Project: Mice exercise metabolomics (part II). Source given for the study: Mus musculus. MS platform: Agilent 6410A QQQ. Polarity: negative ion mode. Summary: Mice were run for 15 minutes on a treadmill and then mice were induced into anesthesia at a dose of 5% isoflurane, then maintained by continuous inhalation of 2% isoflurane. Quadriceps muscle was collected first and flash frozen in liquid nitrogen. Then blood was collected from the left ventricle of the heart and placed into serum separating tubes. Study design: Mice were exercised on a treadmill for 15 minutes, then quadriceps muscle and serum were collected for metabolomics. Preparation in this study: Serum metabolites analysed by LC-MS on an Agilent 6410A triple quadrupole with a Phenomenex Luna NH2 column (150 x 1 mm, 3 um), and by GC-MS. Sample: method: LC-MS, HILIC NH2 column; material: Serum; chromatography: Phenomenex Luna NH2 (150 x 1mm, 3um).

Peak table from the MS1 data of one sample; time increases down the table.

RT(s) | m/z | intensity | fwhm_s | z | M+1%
189 | 444.972 | 1.2e3 | 38 | - | -
189 | 380.977 | 1.2e3 | 32 | - | -
189 | 836.549 | 8.7e2 | 5 | - | -
189 | 464.309 | 8.1e2 | 7 | - | -
190 | 395.388 | 1.7e3 | 10 | - | -
190 | 717.483 | 1.3e3 | 10 | 1 | 55
190 | 707.486 | 1.2e3 | 10 | 1 | 44
190 | 435.208 | 8.7e2 | 14 | - | -
190 | 368.977 | 8.0e2 | 7 | - | -
191 | 208.072 | 2.1e3 | 83 | - | -
191 | 441.251 | 1.0e3 | 13 | - | -
191 | 537.251 | 1.0e3 | 9 | 1 | 42
191 | 209.068 | 9.8e2 | 28 | - | -
192 | 353.205 | 3.8e3 | 8 | 1 | 24
192 | 693.472 | 3.4e3 | 10 | 1 | 44
192 | 397.225 | 1.9e3 | 10 | - | -
192 | 163.062 | 1.6e3 | 41 | - | -
193 | 195.811 | 1.9e3 | 29 | - | -
193 | 795.539 | 1.7e3 | 18 | - | -
193 | 250.145 | 1.6e3 | 7 | - | -
193 | 269.056 | 1.5e3 | 31 | - | -
193 | 850.567 | 1.3e3 | 8 | 1 | 80
193 | 765.545 | 1.1e3 | 9 | - | -
193 | 836.529 | 1.1e3 | 12 | - | -
193 | 738.514 | 1.0e3 | 15 | - | -
193 | 199.038 | 8.8e2 | 27 | - | -
194 | 197.808 | 2.3e3 | 25 | - | -
194 | 349.205 | 1.6e3 | 9 | - | -
194 | 383.352 | 1.6e3 | 10 | - | -
194 | 583.268 | 1.6e3 | 8 | - | -
194 | 381.372 | 1.3e3 | 11 | - | -
194 | 822.541 | 1.2e3 | 14 | - | -
194 | 178.064 | 9.4e2 | 34 | - | -
195 | 821.544 | 1.3e3 | 14 | - | -
195 | 271.082 | 1.1e3 | 26 | - | -
195 | 844.564 | 1.1e3 | 23 | - | -
195 | 677.438 | 1.1e3 | 16 | 1 | 41
195 | 263.052 | 8.7e2 | 16 | - | -
196 | 367.358 | 3.8e3 | 12 | - | -
196 | 134.074 | 1.9e3 | 31 | - | -
